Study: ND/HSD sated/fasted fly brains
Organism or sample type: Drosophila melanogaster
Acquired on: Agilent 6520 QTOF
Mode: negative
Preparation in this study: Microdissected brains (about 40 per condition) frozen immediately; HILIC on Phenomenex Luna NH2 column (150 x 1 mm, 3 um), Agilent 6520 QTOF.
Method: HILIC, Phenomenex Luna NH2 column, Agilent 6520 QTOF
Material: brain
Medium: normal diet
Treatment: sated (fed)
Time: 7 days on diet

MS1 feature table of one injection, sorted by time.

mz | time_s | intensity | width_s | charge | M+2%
842.461 | 519 | 8.8e2 | 56 | - | -
199.168 | 520 | 8.4e2 | 10 | - | -
821.456 | 523 | 1.3e3 | 55 | - | -
773.520 | 523 | 8.8e2 | 23 | - | -
193.054 | 524 | 1.3e3 | 65 | - | -
818.438 | 527 | 2.6e3 | 57 | - | -
734.494 | 529 | 1.6e3 | 26 | - | -
242.076 | 529 | 8.2e2 | 21 | - | -
258.921 | 530 | 1.0e3 | 28 | - | -
210.921 | 530 | 1.0e3 | 24 | - | -
262.069 | 530 | 9.8e2 | 13 | - | -
816.426 | 531 | 1.4e3 | 45 | - | -
796.455 | 531 | 8.0e2 | 29 | - | -
316.115 | 532 | 1.3e3 | 43 | - | -
184.009 | 532 | 8.7e2 | 43 | - | -
817.427 | 535 | 9.1e2 | 23 | - | -
732.481 | 536 | 2.6e3 | 31 | 1 | -
193.054 | 536 | 1.2e3 | 48 | - | -
176.046 | 536 | 1.2e3 | 12 | - | -
249.029 | 537 | 1.2e3 | 8 | - | -
983.998 | 537 | 8.6e2 | 88 | - | -
242.175 | 538 | 2.0e3 | 57 | - | -
354.031 | 538 | 1.2e3 | 25 | 1 | -
809.509 | 539 | 1.1e3 | 27 | - | -
192.902 | 539 | 9.2e2 | 56 | - | -
171.006 | 539 | 8.6e2 | 34 | - | -
176.044 | 540 | 1.6e3 | 95 | - | -
730.466 | 540 | 1.5e3 | 27 | 1 | -
258.920 | 540 | 1.1e3 | 69 | - | -
233.046 | 540 | 9.8e2 | 26 | - | -
261.056 | 540 | 8.9e2 | 23 | - | -
234.922 | 541 | 9.4e2 | 21 | - | -
242.076 | 542 | 1.2e3 | 12 | - | -
155.946 | 542 | 1.2e3 | 87 | - | -
254.904 | 542 | 8.3e2 | 27 | - | -
292.892 | 542 | 8.1e2 | 12 | - | -
247.042 | 543 | 2.7e3 | 47 | - | -
208.934 | 544 | 2.8e3 | 40 | - | -
208.070 | 544 | 1.2e3 | 30 | - | -
235.180 | 544 | 8.5e2 | 44 | - | -
176.927 | 544 | 8.1e2 | 37 | - | -
156.948 | 545 | 1.1e3 | 66 | - | -
824.476 | 545 | 8.3e2 | 16 | - | -
210.924 | 547 | 1.9e3 | 40 | - | -
249.030 | 547 | 1.2e3 | 16 | - | -
728.556 | 547 | 1.2e3 | 57 | - | -
218.022 | 547 | 1.1e3 | 27 | - | -
740.522 | 547 | 8.8e2 | 62 | - | -
997.014 | 547 | 8.5e2 | 46 | - | -
726.542 | 549 | 9.8e2 | 64 | 1 | -
138.939 | 549 | 8.6e2 | 5 | - | -
202.048 | 552 | 2.7e3 | 38 | - | -
247.045 | 552 | 1.9e3 | 10 | - | -
210.922 | 552 | 1.8e3 | 9 | - | -
336.898 | 552 | 1.0e3 | 29 | - | -
796.438 | 552 | 8.0e2 | 6 | - | -
270.878 | 553 | 1.0e3 | 18 | - | -
199.168 | 553 | 8.8e2 | 46 | - | -
173.957 | 554 | 1.6e3 | 82 | - | -
174.954 | 554 | 1.6e3 | 79 | - | -
539.140 | 554 | 1.4e3 | 13 | 1 | -
135.043 | 554 | 9.6e2 | 16 | - | -
177.038 | 555 | 9.0e2 | 39 | - | -
292.890 | 556 | 9.9e2 | 16 | - | -
795.927 | 558 | 8.8e2 | 29 | 1 | -
270.882 | 561 | 1.1e3 | 9 | - | -
135.044 | 562 | 1.2e3 | 34 | - | -
120.038 | 562 | 8.1e2 | 26 | - | -
796.434 | 563 | 8.1e2 | 11 | - | -
121.030 | 567 | 9.1e2 | 35 | - | -
247.044 | 568 | 1.5e3 | 8 | - | -
210.920 | 571 | 1.3e3 | 19 | - | -
322.040 | 571 | 9.2e2 | 6 | - | -
150.935 | 572 | 9.6e2 | 6 | - | -
417.997 | 572 | 8.5e2 | 14 | - | -
241.977 | 574 | 1.4e3 | 27 | - | -
286.975 | 576 | 2.1e3 | 30 | - | -
163.999 | 577 | 1.9e3 | 36 | - | -
297.971 | 579 | 1.1e3 | 28 | - | -
375.949 | 581 | 1.6e3 | 32 | - | -
691.973 | 581 | 1.2e3 | 7 | - | -
319.954 | 581 | 9.0e2 | 21 | - | -
249.022 | 582 | 2.5e3 | 25 | - | -
171.136 | 582 | 1.2e3 | 11 | - | -
628.175 | 585 | 3.2e3 | 30 | 1 | -
383.119 | 588 | 1.0e3 | 29 | - | -
161.044 | 590 | 1.1e3 | 19 | - | -
233.923 | 590 | 1.0e3 | 39 | - | -
541.135 | 591 | 1.4e3 | 35 | - | -
539.137 | 594 | 3.3e3 | 44 | - | -
156.946 | 594 | 1.4e3 | 3 | - | -
118.050 | 596 | 9.1e2 | 28 | - | -
233.044 | 596 | 8.9e2 | 24 | - | -
210.923 | 597 | 1.4e3 | 23 | - | -
193.054 | 597 | 1.1e3 | 29 | - | -
186.973 | 597 | 8.1e2 | 18 | - | -
876.954 | 598 | 1.0e3 | 21 | 2 | -
173.957 | 600 | 1.6e3 | 21 | - | -
134.972 | 600 | 9.2e2 | 47 | - | -
341.107 | 600 | 8.2e2 | 17 | - | -
283.263 | 601 | 1.5e3 | 25 | - | -
234.921 | 601 | 8.3e2 | 29 | - | -
174.956 | 602 | 1.2e3 | 16 | - | -
233.046 | 603 | 8.0e2 | 13 | - | -
194.939 | 605 | 2.0e3 | 97 | - | -
292.890 | 605 | 1.1e3 | 47 | - | -
183.016 | 605 | 8.9e2 | 12 | - | -
127.050 | 606 | 2.1e3 | 17 | - | -
143.107 | 606 | 1.5e3 | 54 | - | -
174.953 | 606 | 1.1e3 | 11 | - | -
292.057 | 606 | 9.8e2 | 13 | - | -
138.941 | 606 | 8.9e2 | 37 | - | -
329.086 | 608 | 8.8e2 | 13 | - | -
247.044 | 609 | 2.3e3 | 33 | - | -
292.894 | 609 | 9.0e2 | 10 | - | -
176.928 | 609 | 8.5e2 | 20 | - | -
891.468 | 609 | 8.3e2 | 9 | 2 | -
286.911 | 610 | 2.0e3 | 77 | 1 | 52
1000.924 | 610 | 1.3e3 | 57 | - | -
156.951 | 610 | 1.1e3 | 17 | - | -
329.092 | 610 | 8.1e2 | 12 | - | -
116.962 | 612 | 2.5e3 | 93 | - | -
98.952 | 613 | 1.1e3 | 43 | - | -
254.958 | 613 | 1.0e3 | 25 | - | -
225.001 | 613 | 8.9e2 | 8 | - | -
205.018 | 613 | 8.3e2 | 6 | - | -
230.919 | 614 | 1.1e3 | 8 | - | -
122.967 | 614 | 1.0e3 | 11 | - | -
188.938 | 615 | 2.9e3 | 6 | - | -
203.021 | 615 | 2.1e3 | 10 | - | -
181.964 | 615 | 1.4e3 | 10 | - | -
152.938 | 616 | 3.0e3 | 5 | - | -
246.897 | 616 | 2.9e3 | 5 | - | -
352.861 | 616 | 2.2e3 | 4 | - | -
238.885 | 616 | 1.6e3 | 6 | - | -
227.064 | 616 | 1.5e3 | 5 | - | -
180.930 | 616 | 1.3e3 | 5 | - | -
304.856 | 617 | 2.6e3 | 4 | - | -
258.847 | 617 | 2.4e3 | 4 | - | -
306.854 | 617 | 1.5e3 | 4 | - | -
240.882 | 617 | 1.4e3 | 4 | - | -
200.889 | 617 | 1.4e3 | 4 | - | -
410.820 | 617 | 1.2e3 | 4 | - | -
205.013 | 619 | 1.8e3 | 11 | - | -
282.936 | 620 | 2.2e3 | 14 | - | -
516.985 | 620 | 1.9e3 | 12 | - | -
328.944 | 620 | 1.5e3 | 4 | - | -
402.934 | 620 | 1.5e3 | 7 | - | -
539.173 | 620 | 1.5e3 | 4 | - | -
468.899 | 620 | 1.5e3 | 4 | - | -
404.928 | 620 | 1.2e3 | 4 | - | -
386.898 | 620 | 1.1e3 | 5 | - | -
95.017 | 620 | 1.1e3 | 5 | - | -
426.976 | 621 | 3.2e3 | 12 | - | -
280.939 | 621 | 3.0e3 | 10 | - | -
492.942 | 621 | 1.8e3 | 7 | - | -
428.973 | 621 | 1.3e3 | 7 | - | -
283.308 | 621 | 1.2e3 | 12 | - | -
438.921 | 621 | 8.4e2 | 5 | - | -
364.938 | 622 | 2.5e3 | 17 | - | -
224.978 | 622 | 1.6e3 | 13 | - | -
544.885 | 622 | 1.5e3 | 10 | - | -
262.976 | 622 | 1.3e3 | 6 | - | -
420.898 | 622 | 1.2e3 | 8 | - | -
340.894 | 622 | 1.2e3 | 7 | - | -
306.981 | 623 | 2.8e3 | 50 | - | -
484.931 | 623 | 2.5e3 | 13 | - | -
568.924 | 623 | 2.5e3 | 14 | - | -
650.913 | 623 | 2.5e3 | 6 | - | -
502.894 | 623 | 2.2e3 | 12 | - | -
203.064 | 623 | 2.0e3 | 8 | - | -
624.884 | 623 | 1.7e3 | 8 | - | -
510.970 | 623 | 1.7e3 | 15 | - | -
272.926 | 623 | 8.7e2 | 7 | - | -
323.011 | 624 | 3.5e3 | 74 | - | -
285.144 | 624 | 2.5e3 | 19 | - | -
160.057 | 624 | 2.4e3 | 11 | - | -
706.009 | 624 | 2.2e3 | 17 | - | -
504.893 | 624 | 2.1e3 | 14 | - | -
422.892 | 624 | 1.6e3 | 8 | - | -
309.110 | 624 | 1.6e3 | 5 | - | -
249.086 | 624 | 1.6e3 | 8 | - | -
544.966 | 624 | 1.4e3 | 8 | - | -
576.937 | 624 | 1.3e3 | 7 | - | -
1030.011 | 624 | 1.2e3 | 14 | - | -
648.927 | 625 | 3.3e3 | 8 | - | -
566.933 | 625 | 3.1e3 | 9 | - | -
598.979 | 625 | 2.4e3 | 26 | - | -
594.103 | 625 | 2.3e3 | 12 | - | -
257.089 | 625 | 1.8e3 | 11 | - | -
298.967 | 625 | 1.7e3 | 17 | - | -
239.011 | 625 | 1.7e3 | 71 | - | -
569.002 | 625 | 1.6e3 | 12 | - | -
473.112 | 625 | 1.4e3 | 8 | - | -
96.960 | 625 | 1.2e3 | 17 | - | -
488.058 | 625 | 1.1e3 | 6 | - | -
868.841 | 625 | 1.1e3 | 4 | - | -
592.961 | 626 | 2.0e3 | 15 | - | -
99.044 | 626 | 1.8e3 | 17 | - | -
266.105 | 626 | 1.8e3 | 13 | - | -
